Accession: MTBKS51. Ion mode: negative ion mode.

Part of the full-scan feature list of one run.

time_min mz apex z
3.75 838.138 1.4e2 -
3.75 839.130 1.3e2 -
3.75 792.121 5.6e1 -
3.76 444.000 8.9e1 -
3.80 450.057 1.7e2 -
3.80 434.065 1.5e2 1
3.82 396.171 1.7e2 -
3.82 389.124 5.1e1 -
3.82 811.310 4.1e1 -
3.83 551.177 2.8e2 1
3.83 531.041 2.7e2 -
3.83 473.087 8.2e1 1
3.83 528.039 5.5e1 -
3.83 447.059 3.9e1 -
3.84 386.113 1.4e3 -
3.84 205.045 1.2e3 -
3.84 223.057 1.1e3 -
3.84 824.145 7.9e2 1
3.84 247.060 5.2e2 -
3.84 1210.272 4.6e2 1
3.84 530.035 4.5e2 -
3.84 871.160 3.4e2 1
3.84 387.123 3.3e2 -
3.84 190.026 2.9e2 1
3.84 206.055 2.3e2 -
3.84 265.072 1.8e2 -
3.84 224.066 1.8e2 -
3.84 325.095 1.8e2 -
3.84 164.048 1.5e2 1
3.84 772.236 1.0e2 -
3.84 795.197 9.7e1 1
3.84 295.084 8.2e1 -
3.84 533.044 8.2e1 -
3.84 1213.277 7.2e1 -
3.84 221.081 7.2e1 -
3.84 870.154 6.9e1 -
3.84 116.928 6.7e1 1
3.84 861.140 5.4e1 -
3.84 1181.312 4.4e1 -
3.85 769.214 1.1e2 -
3.85 860.129 6.1e1 -
3.85 485.038 6.0e1 -
3.88 468.154 7.7e1 -
3.89 232.072 1.8e2 -
3.92 479.060 1.1e3 1
3.92 575.980 2.2e2 -
3.92 493.062 1.6e2 -
3.92 525.045 8.1e1 -
3.92 861.175 6.9e1 1
3.92 956.134 4.2e1 -
3.93 509.059 2.7e2 1
3.93 873.163 1.7e2 -
3.93 576.992 6.7e1 -
3.95 506.116 1.3e3 1
3.95 605.041 4.4e1 -
3.96 551.178 9.4e1 1
3.97 549.092 3.9e1 -
3.98 385.106 1.7e3 -
3.98 205.049 4.4e2 -
3.98 386.115 4.1e2 1
3.98 609.145 3.9e2 1
3.98 223.061 3.6e2 -
3.98 484.031 2.2e2 1
3.98 247.062 1.8e2 -
3.98 577.151 6.0e1 -
3.98 206.056 5.8e1 -
3.98 164.048 4.7e1 -
3.99 190.026 8.6e1 -
3.99 474.007 4.5e1 -
3.99 224.069 4.5e1 -
3.99 520.196 4.0e1 -
4.00 681.238 1.7e2 1
4.00 519.186 1.6e2 -
4.00 667.180 8.7e1 -
4.01 667.189 1.1e2 -
4.02 492.105 6.4e1 -
4.02 153.092 4.4e1 -
4.03 431.190 4.8e2 1
4.03 385.186 3.0e2 -
4.03 486.115 4.8e1 -
4.03 161.042 3.9e1 -
4.03 551.172 8.4e1 -
4.03 485.111 6.7e1 -
4.04 193.052 6.1e1 -
4.09 474.110 1.6e2 -
4.12 755.204 6.9e1 -
4.13 533.158 4.7e1 1
4.14 648.155 8.0e1 2
4.14 551.168 5.4e1 -
4.15 825.253 1.1e2 1
4.17 460.131 4.2e2 -
4.17 352.105 9.8e1 -
4.17 1341.333 9.1e1 1
4.17 462.134 7.1e1 -
4.19 209.046 4.1e1 -
4.21 769.203 6.1e1 -
4.21 551.178 5.1e1 -
4.22 438.182 1.1e2 -
4.25 591.265 5.6e1 -
4.26 593.143 3.3e3 1
4.26 646.061 1.0e2 -
4.27 402.089 1.5e2 -
4.27 322.090 1.4e2 -
4.27 693.076 1.2e2 1
4.27 1187.316 5.2e1 -
4.28 915.271 7.7e1 -
4.29 420.035 1.1e2 1
4.31 581.187 6.9e1 -
4.34 623.160 5.3e1 -
4.37 753.224 1.4e2 1
4.39 385.186 1.0e2 -
4.39 530.113 5.2e1 -
4.40 480.099 2.1e2 1
4.41 402.091 7.7e1 -
4.48 814.320 4.8e1 -
4.52 477.046 3.9e3 -
4.52 480.059 1.5e3 1
4.52 478.061 1.2e3 -
4.52 447.050 8.4e2 -
4.52 479.061 8.1e2 -
4.52 575.979 2.0e2 1
4.52 509.054 1.7e2 -
4.52 543.059 8.5e1 -
4.52 955.136 7.7e1 -
4.52 547.995 7.6e1 -
4.52 979.095 3.9e1 1
4.52 446.042 1.2e3 -
4.52 448.067 7.8e2 -
4.52 450.073 1.6e2 -
4.52 1008.054 8.0e1 -
4.52 578.983 5.5e1 -
4.52 977.109 4.3e1 -
4.53 464.072 2.2e2 -
4.53 466.065 4.4e1 -
4.53 525.055 4.4e1 -
4.56 485.114 9.0e1 -
4.56 510.055 5.8e1 -
4.57 431.191 6.1e2 1
4.57 530.108 2.8e2 -
4.57 485.108 7.6e1 -
4.57 753.214 3.9e1 1
4.61 577.145 4.8e3 -
4.61 578.157 1.6e3 1
4.61 676.073 3.3e2 -
4.61 1156.329 7.8e1 -
4.61 640.151 4.7e1 -
4.62 677.077 2.6e2 1
4.62 675.115 7.2e1 -
4.66 565.190 1.7e2 -
4.67 474.143 6.3e1 -
4.68 359.151 5.5e1 -
4.69 329.139 1.7e2 -
4.69 521.203 1.6e2 -
4.69 620.122 5.6e1 -
4.72 781.290 8.7e1 -
4.74 454.021 6.9e1 -
4.77 717.275 7.0e1 -
4.79 533.166 1.7e2 -
4.79 353.102 7.6e1 -
4.79 463.139 3.8e1 -
4.80 389.124 1.2e2 -
4.80 341.107 8.8e1 -
4.81 387.160 4.6e1 -
4.81 604.049 4.3e1 -
4.83 753.226 3.8e1 -
4.86 474.148 1.2e2 -
4.88 193.053 5.3e1 -
4.89 505.136 7.6e1 -
4.89 395.007 6.5e1 -
4.89 768.046 5.6e1 -
4.89 510.198 5.4e1 -
4.90 703.109 5.0e2 1
4.90 737.069 1.3e2 -
4.90 728.062 1.2e2 -
4.90 1070.121 9.5e1 -
4.90 1077.152 4.3e1 -
4.90 1467.141 3.8e1 1
4.90 732.057 2.3e3 1
4.90 223.041 2.2e3 -
4.90 339.071 9.8e2 1
4.90 164.043 8.5e2 -
4.90 224.064 7.1e2 1
4.90 133.013 6.1e2 -
4.90 438.995 5.4e2 1
4.90 730.051 4.7e2 -
4.90 427.100 4.1e2 1
4.90 179.069 3.9e2 1
4.90 115.002 3.0e2 -
4.90 701.129 2.6e2 -
4.90 223.417 1.9e2 -
4.90 149.024 1.6e2 1
4.90 165.051 1.4e2 -
4.90 1073.147 1.3e2 1
4.90 649.173 1.2e2 -
4.90 717.088 1.2e2 -
4.90 309.100 1.2e2 -
4.90 711.139 7.8e1 1
4.90 147.046 7.3e1 -
4.90 748.057 7.2e1 -
4.90 223.512 7.2e1 -
4.90 178.063 7.0e1 -
4.90 484.999 6.9e1 -
4.90 1057.179 5.6e1 -
4.90 747.051 4.2e1 -
4.90 1094.132 3.8e1 -
4.91 677.131 2.4e3 1
4.91 731.054 3.9e2 -
4.91 208.036 3.8e2 1
4.91 517.135 2.0e2 1
4.91 222.053 1.9e2 -
4.91 401.125 1.4e2 1
4.91 561.126 1.2e2 1
4.91 445.113 9.6e1 -
4.91 421.995 9.2e1 -
4.91 1070.135 8.9e1 -
4.91 163.041 7.6e1 -
4.91 338.063 6.3e1 -
4.91 1126.063 4.4e1 1
4.91 764.053 4.3e1 -
4.91 740.075 4.2e1 -
4.92 695.153 7.3e1 -
4.92 116.928 7.2e1 -
4.93 456.004 1.2e2 1
4.93 719.084 3.8e1 -
4.94 483.994 3.2e2 -
4.94 717.071 6.1e1 -
4.94 455.034 5.2e1 -
4.94 465.939 3.8e1 -
4.96 577.155 6.8e1 -
4.98 223.052 1.2e3 -
4.98 701.113 9.7e1 1
4.98 736.073 4.4e1 -
4.99 420.989 8.0e1 -
4.99 526.002 6.7e1 -
4.99 439.992 5.6e1 -
4.99 463.935 4.4e1 -
4.99 392.990 4.3e1 -
4.99 134.018 4.2e1 -
4.99 665.131 3.8e1 -
5.00 143.952 4.4e1 -
5.00 187.941 4.1e1 -
5.07 357.136 8.3e1 -
5.09 389.117 6.4e1 -
5.12 416.105 1.9e2 -
5.13 223.062 5.1e1 -
5.14 470.214 4.2e1 -
5.15 409.185 4.1e1 -
5.17 450.090 4.1e1 -
5.21 116.930 6.4e1 -
5.24 116.926 5.6e1 -
5.27 500.158 9.4e1 -
5.28 501.162 6.8e1 -
5.29 478.084 9.7e2 1
5.29 463.093 6.9e2 -
5.29 464.086 6.5e2 -
5.29 465.098 1.4e2 -
5.29 561.009 1.3e2 1
5.29 577.008 4.2e1 -
5.32 419.138 4.8e1 -
5.34 821.329 4.1e1 -
5.35 837.314 4.5e1 -
5.38 137.009 4.4e1 -
5.41 500.154 1.2e2 -
5.41 501.165 4.3e1 -
5.41 385.144 4.1e1 -
5.43 691.091 6.7e1 -
5.44 591.167 1.4e3 1
5.45 736.089 9.8e1 -
5.67 225.111 4.1e1 -
5.71 508.098 6.6e1 -
5.71 492.109 4.3e1 -
5.72 492.101 4.6e1 1
5.75 591.168 1.1e3 1
5.75 736.090 1.1e2 1
5.75 691.095 5.1e1 -
5.78 367.101 4.5e1 -
5.84 464.105 1.5e2 1
5.93 430.119 6.0e1 -
5.94 519.316 4.4e1 -
5.98 547.034 8.0e1 -
5.99 476.074 4.8e3 -
5.99 477.096 2.4e3 -
5.99 575.025 4.2e2 1
5.99 479.114 3.6e2 -
5.99 1006.137 2.0e2 1
5.99 476.622 6.4e1 -
5.99 976.224 4.4e1 -
5.99 969.219 4.3e1 -
6.00 478.100 2.4e3 -
6.00 953.219 2.1e2 -
6.00 480.105 1.9e2 1
6.00 954.236 9.1e1 -
6.00 955.226 9.1e1 1
6.00 998.287 6.5e1 -
6.00 546.072 4.6e1 -
6.00 556.058 1.1e2 -
6.00 573.030 4.2e1 -
6.00 991.186 4.0e1 -
6.01 529.020 7.5e1 -
6.01 975.202 7.3e1 1
6.03 371.113 4.6e1 -
6.04 353.105 7.2e1 -
6.05 492.099 1.5e3 1
6.05 532.032 5.2e1 -
6.05 591.021 5.0e1 1
6.19 591.170 1.8e2 1
6.27 519.316 6.3e1 -
6.27 591.165 1.6e2 1
6.33 492.097 4.7e1 -
6.38 179.107 3.8e1 -
6.52 478.119 4.4e1 -
6.69 506.115 3.8e1 -
6.78 444.135 1.6e2 1
6.85 137.009 4.3e1 -
7.23 137.008 3.9e1 -
7.37 458.148 6.4e1 -
7.37 458.156 5.4e1 -
8.28 116.927 1.4e2 -
8.52 137.009 4.2e1 -
8.95 530.087 2.3e2 1
9.12 236.108 3.9e1 -
9.12 102.948 3.8e1 -
10.15 100.932 4.3e1 -
10.18 675.363 4.3e1 -
10.64 125.875 3.8e1 -
11.32 265.148 7.4e1 -
11.42 265.152 7.3e1 -
11.60 265.147 5.2e1 -
11.64 265.152 4.8e1 -
11.80 265.149 5.3e1 -
12.42 311.172 3.9e1 -
12.51 100.933 4.4e1 -
12.64 117.928 3.9e1 -
12.69 100.935 5.1e1 -
12.89 485.291 4.6e1 -
12.92 485.283 5.8e1 -
12.98 311.172 4.7e1 -
13.02 485.292 4.5e1 -
13.02 134.895 3.9e1 -
13.32 485.288 6.2e1 1
13.35 100.935 5.3e1 -
13.38 134.896 4.4e1 -
13.50 485.284 5.9e1 -
13.50 134.895 5.1e1 -
13.53 117.928 4.9e1 -
13.68 485.278 4.5e1 -
13.73 485.286 5.1e1 -
13.80 134.895 4.8e1 -
14.19 325.182 4.2e1 -
14.24 117.928 4.8e1 -
14.33 134.895 5.5e1 -
14.34 199.855 4.1e1 -
14.37 325.186 4.6e1 -
14.54 405.267 4.2e1 -
14.56 117.926 5.0e1 -
14.68 134.896 6.8e1 -
14.71 325.186 5.4e1 -
14.76 117.928 4.9e1 -
14.80 405.268 5.9e1 -
14.83 199.855 5.1e1 -
14.87 125.930 3.8e1 -
14.91 199.850 5.0e1 -
14.92 100.932 1.3e2 -
14.93 136.892 4.4e1 -
15.02 293.180 4.9e1 -
15.02 325.186 4.6e1 -
15.09 136.892 3.8e1 -
15.13 125.928 5.3e1 1
15.18 199.853 8.2e1 -
15.19 125.926 5.6e1 -
15.21 395.257 5.5e1 -
15.25 216.854 7.3e1 -
15.25 199.851 1.0e2 -
15.25 144.922 5.6e1 -
15.31 144.924 6.4e1 -
15.34 274.787 4.6e1 -
15.35 293.184 4.0e1 -
15.36 125.929 4.6e1 -
15.41 116.924 4.0e2 -
15.42 216.851 6.8e1 -
15.43 325.186 4.1e1 -
15.47 114.935 4.7e1 -
15.55 405.271 1.0e2 -
15.59 125.931 4.7e1 -
15.64 713.193 3.8e1 -
15.65 144.924 4.8e1 -
15.66 125.928 4.4e1 -
15.67 101.932 5.5e1 -
15.75 405.268 1.0e2 -
15.82 355.163 5.1e1 -
15.83 117.926 1.0e2 -
15.84 200.856 1.2e2 -
15.86 184.866 3.8e1 -
15.86 201.857 4.6e1 -
15.95 184.866 4.0e1 -
15.96 467.315 1.3e2 1
15.97 113.926 4.8e1 -
16.06 405.266 8.1e1 -
16.07 200.858 1.4e2 -
16.08 199.852 1.1e2 -
